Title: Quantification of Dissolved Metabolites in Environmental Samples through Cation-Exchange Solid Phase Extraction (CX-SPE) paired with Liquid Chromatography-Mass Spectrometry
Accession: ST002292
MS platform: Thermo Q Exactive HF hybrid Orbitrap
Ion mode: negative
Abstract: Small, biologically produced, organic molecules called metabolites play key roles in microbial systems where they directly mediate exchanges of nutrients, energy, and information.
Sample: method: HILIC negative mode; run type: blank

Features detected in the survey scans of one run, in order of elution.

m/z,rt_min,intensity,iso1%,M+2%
152.986,7.42,1.9e5,-,-
61.017,7.42,9.5e4,-,-
184.001,7.42,4.0e4,-,-
124.001,7.42,3.9e4,-,-
123.970,7.45,1.5e5,-,-
61.115,7.45,1.2e5,-,-
119.034,7.47,9.7e4,-,-
203.489,7.47,3.7e4,-,-
228.034,7.48,2.6e5,-,-
122.035,7.50,2.3e5,-,-
186.078,7.50,2.2e5,-,-
108.020,7.50,1.3e5,-,-
183.067,7.50,7.7e4,-,-
84.019,7.50,6.8e4,-,-
98.035,7.50,4.7e4,-,-
150.030,7.50,4.7e4,-,-
120.019,7.50,4.5e4,-,-
140.046,7.50,4.4e4,-,-
84.044,7.50,3.9e4,-,-
242.104,7.50,3.9e4,-,-
125.899,7.51,5.9e4,-,-
93.972,7.51,4.7e4,-,-
204.089,7.51,4.4e4,-,-
194.973,7.54,5.2e4,-,-
366.036,7.54,4.1e4,-,-
227.093,7.56,1.3e5,-,-
90.009,7.56,1.2e5,-,-
135.067,7.56,1.1e5,-,-
162.078,7.56,9.5e4,-,-
202.073,7.56,7.9e4,-,-
156.056,7.56,7.8e4,-,-
243.100,7.56,5.4e4,-,-
174.067,7.56,5.2e4,-,-
148.062,7.56,5.0e4,-,-
152.071,7.56,4.0e4,-,-
258.922,7.56,3.9e4,-,-
384.080,7.56,3.8e4,-,-
218.105,7.56,3.7e4,-,-
196.025,7.56,3.7e4,-,-
138.066,7.57,1.3e5,-,-
84.027,7.57,4.8e4,-,-
93.045,7.57,3.9e4,-,-
94.963,7.57,3.8e4,-,-
92.049,7.59,1.5e5,-,-
109.991,7.59,4.7e4,-,-
61.003,7.61,5.2e4,-,-
234.921,7.61,4.1e4,-,-
227.105,7.61,3.8e4,-,-
95.975,7.62,1.2e5,-,-
178.996,7.62,6.1e4,-,-
184.983,7.62,4.9e4,-,-
215.056,7.62,4.5e4,-,-
158.016,7.62,3.7e4,-,-
228.932,7.62,3.7e4,-,-
122.035,7.65,1.5e5,-,-
93.008,7.65,1.3e5,-,-
69.008,7.65,9.0e4,-,-
139.998,7.65,4.2e4,-,-
92.032,7.65,3.9e4,-,-
158.046,7.65,3.7e4,-,-
61.115,7.68,9.6e4,-,-
207.050,7.68,4.0e4,-,-
143.107,7.70,1.3e5,-,-
208.043,7.70,3.9e4,-,-
137.986,7.71,2.3e5,-,-
61.027,7.75,7.8e4,-,-
94.997,7.75,4.3e4,-,-
230.105,7.75,4.2e4,-,-
100.960,7.75,3.9e4,-,-
95.984,7.75,3.6e4,-,-
79.956,7.76,2.3e5,-,-
178.062,7.78,4.6e4,-,-
107.037,7.78,4.4e4,-,-
170.082,7.78,3.9e4,-,-
147.030,7.79,3.9e4,-,-
560.876,7.81,4.5e4,-,-
287.912,7.81,3.7e4,-,-
196.025,7.83,4.2e4,-,-
198.078,7.84,1.3e5,-,-
89.013,7.84,8.4e4,-,-
139.965,7.84,7.9e4,-,-
158.072,7.84,6.6e4,-,-
142.040,7.84,5.1e4,-,-
122.071,7.84,4.5e4,-,-
176.082,7.84,3.8e4,-,-
243.100,7.84,3.7e4,-,-
135.029,7.87,4.4e4,-,-
259.936,7.87,4.3e4,-,-
124.001,7.89,3.8e4,-,-
310.130,7.90,5.1e4,-,-
171.102,7.90,3.9e4,-,-
145.983,7.90,3.9e4,-,-
166.014,7.92,5.0e4,-,-
61.002,7.97,2.0e5,-,-
108.995,7.97,5.1e4,-,-
61.115,7.98,1.3e5,-,-
212.877,7.98,5.0e4,-,-
167.053,8.00,1.5e5,-,-
137.035,8.00,1.2e5,-,-
227.092,8.00,1.0e5,-,-
377.984,8.00,3.8e4,-,-
234.922,8.02,4.8e4,-,-
221.154,8.02,3.6e4,-,-
167.053,8.06,1.3e5,-,-
93.045,8.06,7.3e4,-,-
226.010,8.06,4.4e4,-,-
257.090,8.06,4.3e4,-,-
201.113,8.08,7.7e4,-,-
100.960,8.08,3.7e4,-,-
61.010,8.09,4.0e4,-,-
330.862,8.12,1.7e5,18,91
61.017,8.12,1.6e5,-,-
94.962,8.12,5.4e4,-,-
222.765,8.12,4.5e4,-,-
66.009,8.14,2.1e5,-,-
61.017,8.14,1.8e5,-,-
292.005,8.14,9.8e4,-,-
301.889,8.14,9.5e4,-,-
303.887,8.14,8.5e4,-,-
163.896,8.14,6.4e4,-,-
178.815,8.14,5.8e4,-,-
69.008,8.14,4.6e4,-,-
61.006,8.14,4.4e4,-,-
211.912,8.14,4.3e4,-,-
259.732,8.14,4.0e4,-,-
265.148,8.14,3.9e4,-,-
255.882,8.14,3.8e4,-,-
395.091,8.14,3.8e4,-,-
290.007,8.16,7.4e4,-,-
182.825,8.16,5.1e4,-,-
253.884,8.16,3.7e4,-,-
180.827,8.16,3.7e4,-,-
169.849,8.17,4.4e4,-,-
165.894,8.19,6.9e4,-,-
134.972,8.20,6.0e4,-,-
167.053,8.22,1.3e5,-,-
61.002,8.25,1.6e5,-,-
273.077,8.28,3.8e4,-,-
379.138,8.30,4.2e4,-,-
132.867,8.31,1.8e5,-,-
134.864,8.31,1.1e5,-,-
136.862,8.31,6.3e4,-,-
243.088,8.31,5.2e4,-,-
179.057,8.33,2.7e5,-,-
173.083,8.33,2.7e5,-,-
200.094,8.33,2.6e5,-,-
114.935,8.33,2.5e5,-,-
146.071,8.33,2.3e5,-,-
108.019,8.33,2.2e5,-,-
198.078,8.33,1.9e5,-,-
172.062,8.33,1.8e5,-,-
108.056,8.33,1.7e5,-,-
160.062,8.33,1.6e5,-,-
161.046,8.33,1.5e5,-,-
185.083,8.33,1.4e5,-,-
225.089,8.33,1.4e5,-,-
119.024,8.33,1.2e5,-,-
133.059,8.33,1.1e5,-,-
210.078,8.33,1.1e5,-,-
158.072,8.33,1.1e5,-,-
94.040,8.33,9.7e4,-,-
174.078,8.33,9.5e4,-,-
104.024,8.33,8.8e4,-,-
110.043,8.33,8.2e4,-,-
156.056,8.33,7.2e4,-,-
243.100,8.33,7.2e4,-,-
199.073,8.33,6.3e4,-,-
228.070,8.33,6.2e4,-,-
242.104,8.33,5.6e4,-,-
149.083,8.33,5.5e4,-,-
218.105,8.33,4.9e4,-,-
141.066,8.33,4.8e4,-,-
147.056,8.33,4.5e4,-,-
139.062,8.33,4.3e4,-,-
266.116,8.33,4.1e4,-,-
180.077,8.33,3.8e4,-,-
175.062,8.34,2.6e5,-,-
177.078,8.34,1.7e5,-,-
134.071,8.34,1.7e5,-,-
202.073,8.34,1.5e5,-,-
216.089,8.34,1.3e5,-,-
84.019,8.34,1.2e5,-,-
158.046,8.34,1.0e5,-,-
174.067,8.34,9.8e4,-,-
178.062,8.34,9.2e4,-,-
191.094,8.34,8.7e4,-,-
135.056,8.34,8.4e4,-,-
154.061,8.34,8.3e4,-,-
151.062,8.34,7.8e4,-,-
230.105,8.34,7.2e4,-,-
109.051,8.34,7.1e4,-,-
188.057,8.34,6.8e4,-,-
193.073,8.34,6.8e4,-,-
140.046,8.34,6.1e4,-,-
255.100,8.34,5.9e4,-,-
200.057,8.34,5.8e4,-,-
100.003,8.34,5.7e4,-,-
188.093,8.34,5.7e4,-,-
257.116,8.34,5.5e4,-,-
560.876,8.34,5.5e4,-,-
162.030,8.34,5.3e4,-,-
176.057,8.34,4.8e4,-,-
151.051,8.34,4.2e4,-,-
182.047,8.34,4.1e4,-,-
117.045,8.34,3.9e4,-,-
215.068,8.34,3.8e4,-,-
126.030,8.34,3.6e4,-,-
149.046,8.36,1.7e5,-,-
121.040,8.36,1.4e5,-,-
162.078,8.36,1.2e5,-,-
161.083,8.36,9.9e4,-,-
99.055,8.36,8.9e4,-,-
123.067,8.36,7.1e4,-,-
148.062,8.36,7.0e4,-,-
123.019,8.36,6.1e4,-,-
76.003,8.36,5.7e4,-,-
137.046,8.36,5.7e4,-,-
95.060,8.36,4.8e4,-,-
122.024,8.36,3.7e4,-,-
79.029,8.36,3.6e4,-,-
159.030,8.37,5.1e4,-,-
82.960,8.37,3.8e4,-,-
61.036,8.39,7.2e4,-,-
94.997,8.39,5.5e4,-,-
122.035,8.41,2.6e5,-,-
167.053,8.41,1.3e5,-,-
142.040,8.41,5.7e4,-,-
257.089,8.41,4.6e4,-,-
208.043,8.41,3.8e4,-,-
61.006,8.42,5.1e4,-,-
115.050,8.42,4.3e4,-,-
167.836,8.42,3.8e4,-,-
94.962,8.44,4.9e4,-,-
419.187,8.44,3.8e4,-,-
256.086,8.45,2.7e5,-,-
61.002,8.45,1.8e5,-,-
141.001,8.45,1.6e5,-,-
165.077,8.45,9.0e4,-,-
205.073,8.45,6.5e4,-,-
146.054,8.45,6.2e4,-,-
214.080,8.48,2.8e5,-,-
167.053,8.48,1.1e5,-,-
89.023,8.48,8.7e4,-,-
238.128,8.48,4.2e4,-,-
100.960,8.48,4.1e4,-,-
61.027,8.50,9.2e4,-,-
78.973,8.50,5.7e4,-,-
157.086,8.51,4.7e4,-,-
61.115,8.55,1.4e5,-,-
227.087,8.55,5.5e4,-,-
169.993,8.55,4.5e4,-,-
124.001,8.55,4.5e4,-,-
93.008,8.56,1.4e5,-,-
69.008,8.56,1.2e5,-,-
76.987,8.56,1.1e5,-,-
94.004,8.56,7.7e4,-,-
104.024,8.56,7.1e4,-,-
183.992,8.56,6.2e4,-,-
241.085,8.56,5.6e4,-,-
119.048,8.56,4.2e4,-,-
122.035,8.58,2.5e5,-,-
65.997,8.58,2.1e5,-,-
119.060,8.58,9.8e4,-,-
123.067,8.58,5.7e4,-,-
79.029,8.58,4.2e4,-,-
94.040,8.58,4.1e4,-,-
258.922,8.58,4.1e4,-,-
377.984,8.58,4.0e4,-,-
99.044,8.58,3.9e4,-,-
151.025,8.58,3.8e4,-,-
228.089,8.59,8.2e4,-,-
212.017,8.59,7.7e4,-,-
98.035,8.59,6.5e4,-,-
188.057,8.59,5.0e4,-,-
268.902,8.59,4.7e4,-,-
217.073,8.59,4.4e4,-,-
159.030,8.59,4.4e4,-,-
172.992,8.59,4.2e4,-,-
257.240,8.59,4.1e4,-,-
116.034,8.61,1.2e5,-,-
95.984,8.61,4.1e4,-,-
116.071,8.61,4.0e4,-,-
207.050,8.61,4.0e4,-,-
234.042,8.61,3.9e4,-,-
139.981,8.62,1.3e5,-,-
91.039,8.64,3.7e4,-,-
212.133,8.65,7.4e4,-,-
105.018,8.65,6.7e4,-,-
243.100,8.65,6.3e4,-,-
117.045,8.65,4.9e4,-,-
229.072,8.65,4.4e4,-,-
135.035,8.65,3.7e4,-,-
90.009,8.67,2.1e5,-,-
133.040,8.67,1.2e5,-,-
89.013,8.67,1.1e5,-,-
138.985,8.67,6.3e4,-,-
227.105,8.67,4.2e4,-,-
95.060,8.67,4.2e4,-,-
158.035,8.67,4.1e4,-,-
132.039,8.67,4.0e4,-,-
172.070,8.67,3.7e4,-,-
158.016,8.69,4.3e4,-,-
237.090,8.70,5.5e4,-,-
109.051,8.70,4.6e4,-,-
61.010,8.70,4.5e4,-,-
148.062,8.70,4.4e4,-,-
203.057,8.70,4.3e4,-,-
159.968,8.72,1.1e5,-,-
349.075,8.72,9.9e4,-,-
389.930,8.72,5.9e4,-,-
94.962,8.72,5.4e4,-,-
171.102,8.72,4.6e4,-,-
61.115,8.73,1.2e5,-,-
138.985,8.73,1.1e5,-,-
204.089,8.73,7.2e4,-,-
212.017,8.73,7.0e4,-,-
151.051,8.73,5.6e4,-,-
421.170,8.73,4.1e4,-,-
222.964,8.75,8.6e4,-,-
311.952,8.76,7.6e4,-,-
124.001,8.76,4.4e4,-,-
217.108,8.76,3.7e4,-,-
167.053,8.78,1.4e5,-,-
143.070,8.78,5.0e4,-,-
107.037,8.78,4.6e4,-,-
233.155,8.80,3.9e4,-,-
93.972,8.80,3.8e4,-,-
158.016,8.81,3.7e4,-,-
61.115,8.83,9.5e4,-,-
123.970,8.83,3.8e4,-,-
169.834,8.84,4.8e4,-,-
140.071,8.86,1.7e5,-,-
94.997,8.86,5.1e4,-,-
135.035,8.86,4.2e4,-,-
77.968,8.87,2.8e5,-,-
230.013,8.89,3.8e4,-,-
227.105,8.90,4.7e4,-,-
176.997,8.92,4.3e4,-,-
61.017,8.94,1.2e5,-,-
113.060,8.94,6.1e4,-,-
112.014,8.94,3.6e4,-,-
93.044,8.95,7.0e4,-,-
61.998,8.97,8.6e4,-,-
61.027,8.97,7.0e4,-,-
118.050,8.97,6.1e4,-,-
203.093,8.98,7.6e4,-,-
127.075,8.98,6.3e4,-,-
61.036,8.98,6.2e4,-,-
94.963,8.98,6.0e4,-,-
158.035,8.98,4.2e4,-,-
173.046,9.00,1.2e5,-,-
209.934,9.00,7.8e4,-,-
287.912,9.00,6.3e4,-,-
151.062,9.00,4.7e4,-,-
243.100,9.00,3.6e4,-,-
92.927,9.01,5.4e4,-,-
76.003,9.01,3.9e4,-,-
214.081,9.03,2.3e5,-,-
257.939,9.03,1.9e5,-,-
259.936,9.03,8.5e4,-,-
61.027,9.03,7.4e4,-,-
94.924,9.03,5.7e4,-,-
92.032,9.03,3.7e4,-,-
61.115,9.04,1.1e5,-,-
167.836,9.04,7.2e4,-,-
74.961,9.04,5.5e4,-,-
171.831,9.04,5.2e4,-,-
169.834,9.06,9.0e4,-,-
364.890,9.06,5.8e4,-,-
123.067,9.06,4.4e4,-,-
247.061,9.06,3.8e4,-,-
248.054,9.08,1.4e5,-,-
125.899,9.08,7.7e4,-,-
230.105,9.08,4.4e4,-,-
226.010,9.08,4.3e4,-,-
188.101,9.08,3.6e4,-,-
78.966,9.09,2.4e5,-,-
123.901,9.09,1.6e5,-,-
288.909,9.09,1.5e5,-,-
85.028,9.09,1.2e5,-,-
96.969,9.09,1.1e5,-,-
110.024,9.09,1.1e5,-,-
98.966,9.09,5.8e4,-,-
61.017,9.11,8.7e4,-,-
177.981,9.11,8.6e4,-,-
268.902,9.11,5.7e4,-,-
126.030,9.11,3.8e4,-,-
187.097,9.12,2.8e5,-,-
212.133,9.12,6.3e4,-,-
94.040,9.15,4.0e4,-,-
61.115,9.19,1.3e5,-,-
132.029,9.19,8.0e4,-,-
110.975,9.23,1.0e5,-,-
297.154,9.23,5.1e4,-,-
166.014,9.25,4.5e4,-,-
76.987,9.28,9.2e4,-,-
141.001,9.31,1.5e5,-,-
227.085,9.34,5.7e4,-,-
228.089,9.37,2.9e5,-,-
151.062,9.37,2.8e5,-,-
